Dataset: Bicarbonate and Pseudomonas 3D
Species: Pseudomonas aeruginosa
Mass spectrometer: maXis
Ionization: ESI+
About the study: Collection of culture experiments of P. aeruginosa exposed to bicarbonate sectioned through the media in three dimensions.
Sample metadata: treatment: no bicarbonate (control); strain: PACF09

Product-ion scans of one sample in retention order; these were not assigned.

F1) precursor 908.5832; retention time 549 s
above 10% of base peak: 81.0653, 162.0772, 163.0833, 339.3047, 575.5045, 575.5676, 576.5049, 577.5190 | below 10%: 98.0320, 283.0101, 340.2881, 366.1429, 497.7983, 524.4768, 575.4320, 628.5895, 741.4183, 759.4582

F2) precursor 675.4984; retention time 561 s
above 10% of base peak: 127.1446, 137.0769, 163.1502, 185.0799, 190.0919, 199.1452, 227.2152, 264.2682, 305.2460, 367.2803, 374.4346, 375.2931, 532.7521, 535.4767, 536.4815, 675.5030 | below 10%: 227.1763, 278.0356

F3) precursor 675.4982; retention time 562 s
above 10% of base peak: 81.0669, 151.0783, 228.2020, 285.2442, 296.2798, 312.3049, 315.9441, 321.1985, 348.3028, 349.2744, 379.1650, 392.3210, 393.1522, 487.0126, 498.7732, 535.4730, 536.4814, 675.5035

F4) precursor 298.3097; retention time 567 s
above 10% of base peak: 79.0590, 85.0852, 92.0542, 100.0794, 102.0922, 116.1082, 140.1426, 146.0575, 158.0944, 172.0826, 183.0897, 184.0754, 187.1844, 210.2269, 214.0826, 214.1066, 280.3108, 298.3088

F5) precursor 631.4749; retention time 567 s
above 10% of base peak: 89.0562, 181.1342, 202.0903, 264.1988, 277.1482, 281.0967, 293.1678, 335.3008, 360.2592, 370.8930, 374.2694, 377.3251, 399.1900, 403.2432, 415.4649, 586.3683, 629.4039, 631.4721

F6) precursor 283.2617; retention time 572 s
above 10% of base peak: 121.8924, 132.0435, 134.0995, 146.0609, 175.0619, 186.0526, 188.0692, 200.0699 | below 10%: 95.0824, 97.0991, 100.1072, 129.0524, 142.0764, 158.0642, 173.1135, 182.0528, 198.0884, 269.1878

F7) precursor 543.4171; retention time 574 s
above 10% of base peak: 54.9642, 125.1443, 138.0538, 139.1162, 172.1264, 181.0940, 193.1103, 228.1271, 258.1115, 260.1729, 275.2585, 303.0690, 429.3133, 442.4476, 443.4098, 495.3876, 540.5784, 543.4191

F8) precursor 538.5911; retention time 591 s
above 10% of base peak: 109.0985, 130.1590, 183.1246, 217.1743, 252.2689, 256.2658, 264.2700, 265.2711, 327.1862, 336.8019, 353.2086, 381.2232, 493.1956, 493.3678, 536.5026, 536.5601, 536.6066, 538.5893

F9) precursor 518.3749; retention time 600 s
above 10% of base peak: 124.0855, 249.0641, 305.1299, 361.1926, 362.1959, 417.2535, 418.2549, 418.5054, 471.3763, 473.3216 | below 10%: 79.0519, 97.0660, 101.0734, 150.1174, 220.1403, 306.1360, 347.1496, 515.3607

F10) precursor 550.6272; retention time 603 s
above 10% of base peak: 102.0737, 117.0927, 185.1122, 210.0824, 211.0545, 219.1234, 222.0610, 267.9888, 270.1309, 279.1879, 314.2114, 345.9461, 357.7353, 390.3310, 417.4112, 478.4958, 495.5815, 550.6209

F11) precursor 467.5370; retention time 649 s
above 10% of base peak: 86.0949, 101.0743, 109.1035, 116.0478, 191.0032, 194.1616, 226.2537, 240.0758, 242.2901, 254.2460, 254.2503, 258.2684, 315.3691, 337.2403, 347.3757, 420.3221, 465.3309, 467.5380

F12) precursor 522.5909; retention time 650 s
above 10% of base peak: 522.5892 | below 10%: 91.0500, 119.0844, 123.1136, 124.0815, 247.1991, 260.1659, 269.3093, 270.2795, 270.3149, 271.2833, 312.3192, 381.3303, 423.4277, 480.3507, 519.9471, 520.4072, 520.5803

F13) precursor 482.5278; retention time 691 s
above 10% of base peak: 149.9665, 154.0444, 179.1601, 205.0400, 219.0907, 243.0355, 254.2823, 258.2818, 282.3205, 338.3656, 375.1895, 464.5205, 480.5538, 482.5283 | below 10%: 85.1037, 151.1177, 251.1183, 287.3165

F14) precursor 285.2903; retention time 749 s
above 10% of base peak: 105.0290, 118.9673, 119.0722, 130.0592, 132.0824, 146.0582, 147.0683, 174.0526, 175.0631, 180.1083, 185.0800, 186.0549, 187.0591, 188.0715, 193.8638, 200.0682, 202.0877, 214.0872

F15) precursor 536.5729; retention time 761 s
above 10% of base peak: 83.1058, 95.0847, 107.0844, 133.0645, 152.1065, 155.0874, 234.1502, 252.2631, 264.2638, 282.3182, 341.3559, 382.8129, 408.7871, 430.3855, 462.2922, 520.5851, 534.5072, 536.5805

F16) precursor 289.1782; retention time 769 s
above 10% of base peak: 146.0591, 147.0671, 148.0841, 151.1152, 175.0623, 176.0659, 187.0553, 188.0719, 189.0735 | below 10%: 103.0523, 103.9583, 107.0617, 129.0571, 136.0480, 163.0565, 190.0917, 205.1054, 276.1099

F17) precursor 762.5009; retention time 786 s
above 10% of base peak: 184.0721, 185.0762, 185.9883, 416.2318, 467.8007, 506.2789, 762.5000 | below 10%: 87.0401, 146.9826, 167.9841, 176.0951, 313.2831, 390.3010, 415.2064, 513.1400, 577.4794, 603.5374, 623.5072

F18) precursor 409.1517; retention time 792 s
above 10% of base peak: 86.0949, 208.0940, 208.9293, 211.0001, 227.0383, 228.0207, 229.0191, 230.0215, 231.0126, 251.0364, 253.0339, 267.9667, 268.0620, 269.0641, 269.1845, 270.0605, 309.0884, 309.9528

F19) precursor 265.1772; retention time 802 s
above 10% of base peak: 105.0678, 122.0945, 124.0880, 126.0756, 148.0854, 155.9697, 164.9733, 165.1143, 166.1212, 167.1166, 170.9757, 177.1039, 184.9395, 185.0855, 192.9281, 194.9544, 203.1826, 207.1264

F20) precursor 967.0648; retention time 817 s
above 10% of base peak: 163.0514, 451.0735, 529.7289, 781.8828, 922.0147, 923.0010, 924.0250 | below 10%: 207.9649, 221.2299, 265.0591, 492.8298, 761.4417, 786.3022, 815.0937, 819.4978, 921.6327, 922.1009, 957.4509

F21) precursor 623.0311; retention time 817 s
above 10% of base peak: 113.9630, 306.8007, 331.9494, 345.8361, 364.8391, 445.2874, 446.1057, 478.7535, 491.7228, 497.7490, 504.8163, 508.9558, 512.0728, 525.1547, 535.7484, 540.0039, 558.0254, 594.0325

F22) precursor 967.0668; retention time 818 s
above 10% of base peak: 860.5189, 922.0062, 923.0109 | below 10%: 168.9466, 193.0026, 230.8855, 268.9174, 272.9746, 293.9478, 294.8721, 509.7226, 713.3271, 719.0296, 818.5188, 834.0430, 868.5610, 924.0071, 946.3745

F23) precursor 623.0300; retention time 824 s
above 10% of base peak: 109.0993, 159.0682, 243.9441, 267.9763, 331.9607, 342.0243, 430.3274, 435.9702, 438.7513, 457.7259, 476.0025, 477.9867, 484.2142, 506.2508, 519.4670, 522.6296, 540.0023, 623.0303

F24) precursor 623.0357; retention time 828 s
above 10% of base peak: 189.9605, 248.9273, 262.9306, 292.9161, 331.9533, 339.2763, 345.2373, 406.3106, 466.8287, 478.0034, 480.2419, 491.2113, 493.7301, 539.9961, 560.0339, 621.0907, 621.1552, 623.0318
